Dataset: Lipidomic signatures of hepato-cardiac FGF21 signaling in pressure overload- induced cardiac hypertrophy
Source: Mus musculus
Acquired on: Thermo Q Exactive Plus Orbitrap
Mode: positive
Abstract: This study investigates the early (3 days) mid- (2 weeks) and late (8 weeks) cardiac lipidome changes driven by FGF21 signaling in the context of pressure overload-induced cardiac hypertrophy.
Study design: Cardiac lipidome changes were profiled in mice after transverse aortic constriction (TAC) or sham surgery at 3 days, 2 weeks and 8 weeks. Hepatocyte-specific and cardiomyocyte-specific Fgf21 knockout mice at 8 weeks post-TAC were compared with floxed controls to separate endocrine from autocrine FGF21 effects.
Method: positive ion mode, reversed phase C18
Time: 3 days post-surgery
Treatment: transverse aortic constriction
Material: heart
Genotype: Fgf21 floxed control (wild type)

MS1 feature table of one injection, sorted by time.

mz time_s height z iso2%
738.5072 365 7.6e5 1 -
460.2897 365 6.3e4 - -
187.0611 365 6.2e4 - -
330.2268 366 7.1e4 - -
353.2918 367 4.0e5 2 -
798.5047 368 1.8e5 1 -
195.1225 368 1.6e5 - -
211.1933 368 1.1e5 - -
460.2683 369 2.1e5 1 -
473.2642 369 1.1e5 - -
476.3210 369 6.8e4 - -
358.3672 369 6.4e4 - -
812.5199 370 2.6e5 - -
352.2322 370 1.4e5 - -
838.5716 370 1.4e5 1 -
290.2682 370 1.4e5 - -
364.2321 370 1.4e5 - -
404.2635 370 1.4e5 - -
474.2841 370 1.1e5 - -
348.2373 370 1.1e5 - -
366.2479 370 1.1e5 - -
432.2948 370 1.0e5 - -
392.2634 370 1.0e5 - -
913.5282 370 8.9e4 - -
448.2898 370 8.2e4 - -
434.2742 370 8.1e4 - -
306.1904 370 7.9e4 - -
402.2479 370 6.7e4 - -
348.2008 370 6.3e4 - -
882.5998 371 1.4e6 1 -
601.5185 371 6.7e5 - -
339.2886 371 3.9e5 1 -
695.4843 371 3.3e5 2 -
893.6366 371 3.1e5 - -
563.5029 371 2.9e5 - -
851.5899 371 2.7e5 - -
752.5437 371 1.6e5 - -
960.7335 371 1.5e5 1 -
360.2373 371 1.4e5 - -
824.5421 371 1.3e5 - -
502.3154 371 1.3e5 - -
229.2270 371 1.2e5 - -
877.6423 371 1.1e5 1 -
378.2478 371 1.0e5 - -
376.2686 371 9.5e4 - -
420.2584 371 8.5e4 - -
436.3415 371 7.1e4 - -
460.3261 371 7.0e4 - -
874.6418 371 6.8e4 - -
432.2586 371 6.4e4 - -
788.5587 373 1.1e6 1 -
385.2727 373 1.0e6 1 -
746.5120 373 1.0e6 1 -
730.5377 373 7.7e5 - -
584.2976 373 7.5e5 - -
766.5740 373 7.5e5 1 -
566.2871 373 3.9e5 - -
740.5591 373 3.9e5 - -
844.5820 373 3.5e5 - -
208.1329 373 9.5e4 - -
911.5614 375 1.4e6 1 -
725.5563 375 1.1e6 - -
820.5807 375 5.9e5 - -
928.5651 375 5.8e5 - -
845.5280 375 3.9e5 - -
850.6035 376 5.7e5 - -
188.1079 379 3.0e5 - -
201.7632 381 1.5e6 - -
807.3157 381 1.1e6 - -
805.5751 381 7.3e5 - -
560.9014 381 4.0e5 - -
201.5145 381 3.9e5 - -
226.1196 381 3.8e5 - -
202.0167 381 3.8e5 - -
202.0150 381 2.4e5 - -
805.8118 382 8.4e5 - -
764.5566 382 5.7e5 - -
765.5589 382 5.2e5 - -
561.4039 382 4.5e5 - -
756.5544 384 9.6e5 - -
637.9810 384 3.3e5 - -
771.5720 385 9.5e5 - -
169.0855 385 1.3e5 - -
810.5582 386 3.7e5 - -
1237.8086 386 2.0e5 - -
228.2316 386 1.9e5 - -
195.1375 386 1.1e5 - -
817.5923 387 3.8e5 - -
584.2978 387 1.2e5 - -
167.1176 387 8.3e4 - -
577.5180 388 3.0e5 - -
814.5717 388 2.9e5 - -
514.5339 388 2.1e5 - -
743.5763 388 1.4e5 - -
396.3312 388 1.2e5 - -
831.5702 389 6.0e5 - -
718.5369 389 2.2e5 - -
616.4626 389 1.9e5 - -
182.1649 389 1.4e5 - -
780.5532 390 4.6e5 - -
722.5103 390 1.4e5 - -
1244.8379 390 1.3e5 - -
768.5539 390 1.1e5 - -
329.0044 390 9.4e4 - -
160.1329 390 6.8e4 - -
224.1275 391 1.2e6 - -
814.5352 391 1.8e5 1 -
182.1900 391 7.4e4 - -
235.1687 391 6.4e4 - -
828.5310 392 4.6e5 1 -
204.8546 392 3.2e5 - -
1251.3164 392 2.4e5 - -
204.8519 392 2.0e5 - -
204.9771 392 1.9e5 - -
204.9828 392 1.7e5 - -
842.5581 392 1.7e5 - -
848.5313 392 1.6e5 - -
152.0703 392 1.5e5 - -
776.5573 392 1.3e5 - -
822.5989 392 1.2e5 - -
204.9802 392 1.2e5 - -
578.5214 392 1.1e5 - -
204.9748 392 1.0e5 - -
205.1054 392 9.1e4 - -
242.2585 392 9.0e4 - -
348.3252 392 8.0e4 - -
374.3406 392 7.9e4 - -
171.1852 392 1.2e6 - -
746.5124 392 9.2e5 1 -
870.5406 392 2.5e5 1 -
831.5549 392 2.0e5 - -
195.1223 392 1.7e5 - -
1264.3241 392 1.7e5 - -
1251.8184 392 1.6e5 - -
803.5788 392 1.6e5 - -
208.2704 392 1.4e5 - -
788.5249 392 1.3e5 - -
526.4306 392 1.0e5 - -
780.5827 392 1.0e5 - -
186.1961 392 8.1e4 - -
208.2679 392 8.0e4 - -
205.0994 392 6.9e4 - -
752.5202 393 1.5e5 - -
408.3675 393 8.8e4 - -
186.1849 393 7.7e4 - -
402.2476 393 7.1e4 - -
274.1641 393 6.9e4 - -
528.4099 394 1.4e5 1 -
540.4457 394 7.5e4 - -
171.1488 395 6.4e5 - -
855.5477 395 1.1e5 - -
222.1484 395 8.7e4 - -
924.6496 396 1.8e5 - -
228.1953 396 1.2e5 - -
389.3961 396 1.1e5 - -
305.3023 396 1.0e5 - -
332.2059 396 7.9e4 - -
181.1219 396 7.6e4 - -
821.5855 396 7.6e4 - -
168.1016 396 7.0e4 - -
352.3049 396 6.4e4 - -
890.6373 397 1.2e6 1 16
171.1853 397 1.2e6 - -
164.1431 397 4.9e5 - -
890.6149 397 2.7e5 - -
173.2009 397 1.9e5 - -
937.6652 397 1.3e5 - -
965.6925 397 1.0e5 - -
404.2635 397 9.0e4 - -
807.3179 397 8.5e4 - -
195.1488 397 6.1e4 - -
659.4912 398 1.0e6 2 -
651.5340 398 8.0e5 - -
858.5223 398 7.3e5 1 -
439.9959 398 5.4e5 3 -
1317.9746 398 2.4e5 1 -
792.7147 398 2.0e5 - -
876.6206 398 1.7e5 - -
949.6626 398 1.4e5 - -
283.1743 398 1.3e5 - -
661.5277 398 1.3e5 - -
222.1119 398 1.3e5 - -
653.5404 398 1.1e5 - -
751.5709 398 1.1e5 - -
286.3096 398 9.5e4 - -
195.1853 398 8.4e4 - -
193.1220 398 7.8e4 - -
402.2842 398 6.5e4 - -
290.1954 398 6.0e4 - -
238.2272 399 1.8e5 - -
178.1223 399 1.5e5 - -
862.5574 399 1.2e5 - -
796.5782 399 9.5e4 - -
369.4276 399 6.8e4 - -
297.2416 399 6.6e4 - -
153.1383 399 2.2e5 - -
864.6018 399 2.0e5 1 -
793.7206 399 1.8e5 - -
754.5350 399 1.5e5 - -
162.1274 399 9.2e4 - -
